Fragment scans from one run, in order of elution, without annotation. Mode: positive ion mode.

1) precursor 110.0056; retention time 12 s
100.0217,100 86.9886,96 105.0006,81 82.0107,76 110.0038,73 83.0125,19 101.0204,16 96.9842,15 96.0065,9 104.9654,7 106.0045,7 97.0064,6 87.9899,5

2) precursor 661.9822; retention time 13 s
659.9850,100 353.0807,12 219.0265,10 305.8930,7 258.9024,6 440.8077,5 497.3698,5 467.5055,5 549.9601,5 216.9529,5 230.9959,5 568.6210,5 122.9216,4 316.9694,4 509.9105,4 509.9842,4 615.1556,4 112.8889,4 274.8812,4 163.0615,4 358.8450,4 570.9023,4 272.0617,4 326.8351,4 451.0568,4 452.9396,4 488.9277,4 252.8686,4

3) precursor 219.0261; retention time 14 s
219.0256,100 200.0419,24 209.0484,14 184.0567,6 208.0406,5 186.1639,4 204.9783,4 217.0336,4 143.0156,4 178.0416,4 217.0081,4 182.0267,3 152.9987,3 191.0456,3 200.0907,3 205.0639,3 183.0119,3 110.0562,3 158.9948,3 210.0529,3 174.9834,3 183.0503,3 187.0447,3 192.0523,3 217.1039,3 176.0437,2 203.0600,2 85.0247,2

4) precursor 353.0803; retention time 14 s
353.0807,100 272.0655,51 183.0454,36 203.0502,36 264.0706,29 273.0804,24 200.0426,22 201.0615,21 127.0351,20 155.0182,20 245.0499,17 85.0241,16 281.0762,16 351.0682,16 191.0388,15 263.0607,13 146.0529,12 264.0964,12 145.0457,12 173.0355,12 274.0984,12 351.1647,11 146.0214,11 163.0544,11 193.0608,11 273.1077,10 143.0190,10 180.0376,10

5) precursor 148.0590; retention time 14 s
148.0577,100 130.0478,69 84.0409,59 102.0519,46 88.0357,18 130.0854,7 145.0372,4 104.0282,3 109.0313,3 105.0587,3 105.0322,3 85.0214,2 131.0533,2 85.9585,2 84.0205,2 85.0436,2 103.0549,2 133.0303,2

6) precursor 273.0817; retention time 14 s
192.0532,100 183.0519,62 263.0615,61 203.0401,57 145.0473,35 85.0241,33 184.0511,32 174.0409,30 145.0158,23 143.0161,21 155.0184,18 97.0222,18 200.0423,18 221.0516,17 227.0957,16 127.0380,16 264.0726,16 173.0265,14 191.0367,14 145.0659,13 79.0134,13 201.0542,13 245.0551,12 174.0138,12 217.0368,11 221.0345,11 236.0573,11 257.0589,10

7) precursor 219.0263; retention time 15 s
219.0249,100 172.0932,34 202.1062,21 200.0497,20 105.0272,19 200.1293,19 201.0874,15 201.1287,15 118.0755,15 181.0902,13 183.0501,13 200.0917,13 145.0486,12 146.0202,12 148.0112,12 139.0737,11 170.0321,11 184.1094,11 130.0844,10 166.0787,10 173.0992,10 204.0471,10 208.0324,10 120.9579,10 122.0561,10 129.1017,10 148.9439,9 177.0770,9

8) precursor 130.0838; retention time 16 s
130.0838,100 84.0765,35 84.0421,10 101.0076,4 128.0206,3 95.0048,2 94.0206,2 112.0796,2 102.0083,2 112.1053,2 106.9920,2

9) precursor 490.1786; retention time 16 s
148.0590,100 149.0632,16 130.0448,12 145.0491,11 163.0588,8 229.0682,7 435.0772,7 233.0907,6 292.0342,5 211.0559,5 101.9968,5 260.0069,5 308.0767,5 362.0959,4 476.7817,4 97.0251,4 365.1143,4 185.0435,4 265.0501,4 309.0797,4 427.1226,4 84.0403,4 178.0739,4 185.0164,4 326.1180,4 348.1558,4 400.0965,4 147.0725,4

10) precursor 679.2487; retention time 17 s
365.1371,100 337.1034,49 366.1400,16 338.1013,8 622.0145,4 553.7456,4 123.0583,4 397.0053,4 499.0877,3 423.0765,3 362.0827,3 519.5975,3 602.0300,3 251.0143,3 335.0893,3 339.1067,3 383.1486,3 444.1359,3 457.0696,3 506.0846,3 531.0604,3 359.1017,3 497.1257,3 174.0703,3 500.1193,3 355.9560,2 502.1215,2 243.1014,2

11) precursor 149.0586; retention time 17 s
149.0577,100 130.0454,21 84.0393,17 102.0509,14 105.0297,10 85.0443,4 106.9826,3 106.0421,2 140.0323,2 104.0511,2 144.9793,2 97.0225,2 126.9978,2 130.9680,2 85.0259,2 99.0420,2 130.1402,2 131.0975,2 138.9573,2 129.9407,1 131.0490,1

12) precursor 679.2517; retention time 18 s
365.1394,100 337.1045,58 366.1420,44 338.1078,13 537.9028,9 506.5173,7 390.9433,7 315.0152,7 123.0476,6 391.3506,6 572.1249,6 345.1447,6 366.0374,6 370.9620,6 428.8181,6 528.1222,5 502.1857,5 127.0122,5 191.0005,5 279.1078,5 428.9521,4 440.1509,4 203.0517,4 363.0547,4 480.0500,4 505.9169,4 519.1260,4 546.9824,4

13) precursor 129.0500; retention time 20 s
129.0498,100 84.0425,12 119.0507,6 120.0142,6 115.0306,5 111.0765,5 110.9721,4 100.9907,4

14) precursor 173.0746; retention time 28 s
173.0772,100 84.9548,24 95.0842,14 149.9497,9 84.9991,7 143.0394,7 155.0345,7 150.0149,6 162.0064,6 91.0339,5 155.1023,5 161.0671,5 157.0491,5

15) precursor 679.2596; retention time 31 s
365.1364,100 337.1038,56 366.1423,38 338.1068,13 595.9549,8 365.1927,7 365.2399,6 418.9973,6 451.0130,6 337.1821,6 576.7796,5 496.9955,5 519.8895,5 544.2479,5 547.0786,5 294.9929,4 337.0651,4 481.0478,4 587.9225,4 367.1465,3 556.1736,3 622.2360,3

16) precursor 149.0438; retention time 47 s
105.0302,100 139.0309,22 84.9553,19

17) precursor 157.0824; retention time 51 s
157.0814,100 133.9766,24 124.9996,15 142.9837,11 124.9732,9 116.9700,7 120.0924,7 135.9632,6 147.0078,6

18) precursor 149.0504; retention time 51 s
105.0302,100 106.0366,28 130.0508,14

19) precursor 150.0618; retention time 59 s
150.0593,100 105.0299,66 132.0019,35 84.9623,32 140.0392,25 88.0102,23 106.0349,17

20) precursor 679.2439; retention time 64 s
365.1371,100 337.1045,60 338.1088,20 366.1400,15 155.0296,10 570.5563,10 342.0997,9 365.1993,9 373.0873,9 307.9680,8 443.0154,8 368.4199,7 485.5248,7 636.5586,7 335.1080,7 515.0380,7 529.5104,7 576.4482,6 659.1735,6 676.3407,6 622.9289,6 243.0978,5 621.9800,5

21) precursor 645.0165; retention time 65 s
527.9218,100 640.9950,100 337.1109,91 469.1200,84 397.0854,75 478.8645,69 448.9934,66 499.1214,62 604.0177,62 315.1389,59 536.8343,59 541.1349,59 331.1940,56 405.0325,50 545.0068,50 605.8098,50

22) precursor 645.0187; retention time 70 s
645.0229,100 396.9130,16 618.8226,16 426.8698,16 337.1093,15 334.0984,15 570.5285,14 577.2241,14 203.0612,13 326.9261,13 398.1466,13 432.9329,13 459.1409,12 622.0188,12 149.0523,12 380.4292,12 477.8202,12 410.9317,11 562.8726,11 601.8217,11 232.9173,11 617.0114,10 306.1714,10 602.0163,10 503.1434,9 476.8789,9 488.6742,9

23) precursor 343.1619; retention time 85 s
163.0733,100 164.0775,13 283.0378,8 105.0271,8 182.9514,7 204.9861,7 298.9173,6 252.9384,6

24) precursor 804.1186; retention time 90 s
183.0983,100 184.1023,11 644.0087,11 622.0526,3 362.3943,3 645.0289,3 590.7952,3 677.7712,3 700.4410,2 445.0509,2 482.4102,2 596.4293,2 634.1051,2

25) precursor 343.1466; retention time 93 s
163.0741,100 183.1021,25 341.2672,19 164.0807,17 261.0261,12 105.0307,10 289.9993,8 303.0498,8 285.0691,7 218.8194,7 287.9142,7 302.8373,7 187.1477,6 127.0349,6 245.0657,6 204.0524,5 323.8737,5

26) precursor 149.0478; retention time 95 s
105.0309,100 132.0138,43 130.0048,38

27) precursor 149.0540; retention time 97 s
105.0307,100 145.0627,20

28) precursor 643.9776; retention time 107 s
641.0018,100 434.0833,48 602.1541,47 438.8658,30 579.4965,27 373.8578,26 545.9318,26 602.0506,26 595.0008,25 623.0267,25 602.0175,23 332.2014,22 497.0536,22 640.9174,22 291.9422,20 330.9054,20

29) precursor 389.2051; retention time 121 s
389.2077,100 383.0229,12 342.0555,10 379.1964,10 154.9406,9 327.0626,9 140.9730,8 150.0529,8 351.0694,8 314.2121,7 246.0251,7 387.2943,7 288.1447,7 371.1907,7 387.0937,7 228.0161,6 270.9941,6 230.8880,6 237.1135,5 331.0413,5

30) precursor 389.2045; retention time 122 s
389.2037,100 364.0628,10 233.0744,9 202.2032,9 182.1133,8 291.0353,7 379.0751,7 179.0268,7 359.9196,7 387.2177,7 292.0027,6 373.9754,6 149.0606,5 207.9496,5 242.0636,5 289.1581,5 341.1294,5 146.0906,4 370.2112,4 362.1073,4 378.2182,4

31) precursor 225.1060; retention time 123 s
225.1086,100 200.9760,16 172.9525,13 195.0067,11 216.0602,10 162.0045,9 147.0790,8 182.9932,8 213.9848,8 184.9774,8 207.1072,6 158.0170,6 194.0582,5 209.0078,5

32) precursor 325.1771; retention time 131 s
325.1768,100 207.1090,20 225.1241,9 300.1513,8 226.1208,8 197.0512,7 323.1203,7 306.1795,7 170.0582,7 273.0616,7 263.1060,6 201.0812,6 242.0711,6 281.1459,5 294.1849,5 306.2477,5 259.0699,5 267.0535,4

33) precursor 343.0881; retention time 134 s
163.0729,100 105.0296,24 161.0594,13 283.0598,12 200.1044,11 164.0777,10 224.1234,10 255.0607,10 147.0582,10 181.0414,8 247.1337,8 256.0755,8 305.0686,8 301.0716,8 315.1048,8 239.9486,7 281.1587,7 341.2697,7 249.0740,6 211.1649,6 341.1709,6 185.0780,5 325.0974,5 339.1201,5

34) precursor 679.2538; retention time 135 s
365.1361,100 337.1034,72 366.1394,43 338.1120,9 367.1414,6 584.0636,5 629.6370,5 462.2622,5 672.3380,5 624.1422,4 243.1019,4 363.0450,4 495.9552,4 341.1620,4 357.1906,4 368.0120,4 543.2117,4 524.4729,4 414.0802,3 415.1164,3 497.9858,3 552.5549,3 570.0703,3 498.6972,3 515.5558,3 284.8664,3 447.0101,3 549.6499,3

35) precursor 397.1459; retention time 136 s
397.1462,100 337.1087,16 301.0966,13 377.0112,13 149.0127,12 348.7239,12 381.1719,9 157.1275,8 151.0075,8 318.0746,8 343.0690,8 264.0440,7 277.1028,7 367.0230,6 323.0174,6 198.0129,6 388.7096,5 328.9752,5 357.9976,5 370.9341,5 234.0833,5 267.1187,5 334.1483,5 338.1062,5 133.9671,5 265.1172,5 299.1749,5 311.9542,5

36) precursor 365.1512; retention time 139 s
363.1641,100 204.1196,15 241.0502,15 255.0939,14 89.0572,12 246.0047,11 163.0300,11 242.1021,11 131.0273,10 221.0315,10 306.9332,10 321.2108,10 149.0569,10 251.1196,10 241.0140,9 292.0824,9 338.3839,9 129.0491,8 211.0345,8 213.0929,8 286.8500,8

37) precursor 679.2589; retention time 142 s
365.1391,100 337.1047,68 366.1395,25 338.1053,9 422.8913,6 367.1305,5 624.2659,5 443.2589,4 444.0606,4 137.0291,4 389.0914,4 471.1996,4 510.4599,4 341.2595,4 413.3825,4 460.9791,4 485.0775,4 391.1253,3 518.0886,3 541.5955,3 566.2352,3 283.1209,3 469.0258,3 456.4845,3 545.4908,3 156.9325,3 368.1084,3 470.1736,2

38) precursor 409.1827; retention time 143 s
409.1847,100 407.1958,24 279.0769,10 334.0970,10 253.1236,9 209.1313,8 407.1309,8 387.9265,8 166.0942,8 264.1236,7 352.0760,7 226.0895,7 349.8788,7 371.1280,7 388.0521,7 331.0430,7 407.0212,6 269.1461,6 381.9590,6 400.6747,6 161.0091,6 203.0509,6 336.9199,6 239.0264,5 349.9704,5 314.2591,5 371.4335,5

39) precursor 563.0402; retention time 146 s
293.0145,100 337.1047,16 294.0154,14 561.2278,7 271.0309,7 293.1027,6 294.1223,6 293.1299,6 341.0312,6 177.0068,5 267.1450,5 506.7707,5 184.1029,5 205.1142,5 367.1190,5 503.7290,5 432.0538,5 475.2563,5 484.0244,5 297.2440,5 332.0712,5 473.9471,5 127.0364,4 338.1040,4 561.1618,4 229.1342,4 271.9495,4 395.9623,4

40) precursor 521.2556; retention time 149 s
521.2615,100 337.0988,18 329.0746,13 469.7946,12 263.0926,11 272.1006,11 339.1140,11 198.9408,11 237.0605,10 213.1121,10 479.1904,10 498.1970,10 503.0435,10 457.0970,10 309.0620,9 336.1197,9 503.1683,9 257.0764,9 490.2242,9 341.0447,8 519.1843,8 519.2408,8 246.9182,8 334.0861,8 432.9943,8 439.2256,8 476.1727,8 196.1095,7

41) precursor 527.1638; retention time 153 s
181.0496,100 185.0800,40 527.1607,38 343.0964,26 337.0997,15 525.2698,15 525.2383,13 525.1418,12 325.0940,11 508.1491,11 181.0974,9 199.0711,8 338.1053,8 147.0419,7 231.0518,7 359.1464,7 123.0456,7 223.0137,7 231.1369,7 339.0677,7 483.1602,7 511.1454,7 461.6718,7 345.1074,6 491.8591,6 378.1532,6 434.1253,6 243.0924,6

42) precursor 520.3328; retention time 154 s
503.3139,100 337.1165,86 520.3381,68 415.5022,55 359.1813,46 221.1217,45 178.1098,41 504.3111,40 177.1098,38 221.1413,33 365.1386,33 393.1159,33 356.8723,29 409.0940,29 193.1001,27 517.2347,27 507.5013,26 360.1852,25 422.0801,25 471.7975,25 505.3116,25 355.1049,24 437.5350,24 130.0665,23 399.9990,23 401.1160,23 422.1636,23 267.1553,23

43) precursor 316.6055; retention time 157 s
149.0583,100 249.1123,21 150.0612,13 305.0885,12 314.0950,7 260.0838,5 314.1296,3 219.0971,3 230.0721,3 233.0732,3 239.0735,3 145.0998,3 187.0760,3 167.0701,2 192.0687,2 284.0955,2

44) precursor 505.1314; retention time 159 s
505.1296,100 267.1645,12 477.5752,9 333.1494,8 446.4459,7 336.0602,7 342.1128,7 417.0912,7 116.0700,7 456.1041,7 489.2021,7 473.2146,6 488.3428,6 265.1037,6 503.1988,6 365.1324,6 418.1058,6 258.1210,6 343.1160,6 246.0126,6 313.2063,6 416.1668,6 167.0727,5 228.1470,5 267.0739,5 434.0723,5 453.1107,5 462.0942,5

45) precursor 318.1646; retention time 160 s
149.0582,100 318.1668,51 150.0610,40 315.1740,16 105.0337,15 231.0441,15 213.1141,12 264.1548,9 289.1535,9 152.0573,9 220.1561,8 302.0445,8 178.9571,8 274.1579,8 187.0272,8 189.0057,8 313.1236,8 225.0835,7 281.9044,7 164.0797,7 183.0771,7 316.2069,7 177.0513,7 298.1403,7 151.0589,6 207.1351,6 299.1367,6 193.1337,6

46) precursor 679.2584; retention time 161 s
365.1360,100 337.1055,40 366.1408,28 338.1074,13 585.1072,5 423.1144,4 677.3406,4 597.4384,4 319.1052,4 533.2595,3 367.1621,3 517.1251,3 527.8115,3 493.1529,3 619.1152,3 646.5773,3 337.0543,3 589.0539,3 622.0526,3 600.2464,3 363.1749,3 368.1150,3 608.7208,3 374.1849,3 552.1475,3 633.1881,3 338.1472,3 369.3101,3

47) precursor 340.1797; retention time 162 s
338.1103,100 340.1774,26 337.1061,14 163.0752,10 288.0915,7 297.1036,5 295.1655,4 177.1161,4 242.9819,4 185.0628,4 105.0299,4 149.0608,4 324.1631,4 135.0751,3 215.0147,3 237.0559,3 278.0108,3 285.1887,3 328.1833,3 181.0430,3 304.1313,3 338.1922,3 258.0463,3 258.2339,3 319.0995,2 262.0620,2 282.2314,2

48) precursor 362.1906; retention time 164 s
362.1932,100 281.0155,6 310.0736,6 129.0373,5 168.9869,5 164.9778,5 272.1108,5 182.1172,4 105.0303,4 262.1017,4 199.0959,4 359.6792,4 185.9607,4 207.0786,4 289.0689,4 295.0672,4 311.0923,4 151.0364,4 89.0433,3 163.0501,3 319.1214,3 243.1002,3 263.0073,3 273.0946,3 334.1457,3 157.0898,3 252.1728,3 284.6849,3

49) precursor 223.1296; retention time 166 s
223.1298,100 178.9842,4 105.0270,4 160.0737,4 215.0298,4 201.0379,3 207.0337,3 206.9940,3 181.9880,3 198.9378,3 217.0765,3 155.9718,3 159.9444,3 195.0152,3 141.9597,2 173.0025,2 190.9713,2

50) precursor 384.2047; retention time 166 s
384.2032,100 234.8694,11 351.0265,10 361.2346,9 185.0479,9 325.0975,9 142.0515,8 347.7039,8 127.0998,8 247.1117,8 280.9272,8 327.1189,7 335.1805,7 205.1118,7 255.1074,7 298.1986,7 297.0408,6 364.2174,6 200.1615,6 332.1494,6 338.1718,6 133.0781,5 365.1103,5 227.1036,5 305.1315,5 261.1226,5 283.0135,5 294.1475,5

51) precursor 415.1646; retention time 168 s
415.1624,100 263.0803,70 245.0700,37 227.0584,28 209.0536,8 413.2074,7 133.0851,5 263.1179,5 149.0946,5 149.0558,4 117.0661,4 377.8400,4 171.0307,4 180.1072,4 393.1263,4 342.2349,4 209.0123,4 279.0883,4 177.1119,3 153.0206,3 322.1378,3 231.0672,3 233.0718,3 256.1664,3 259.0952,3 264.0861,3 342.0019,3 368.1681,3

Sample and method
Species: Homo sapiens
Instrument: maXis
Study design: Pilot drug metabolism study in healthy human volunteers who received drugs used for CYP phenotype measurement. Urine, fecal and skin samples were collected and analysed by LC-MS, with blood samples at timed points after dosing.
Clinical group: healthy
Material: feces
Title: DrugMetabolism
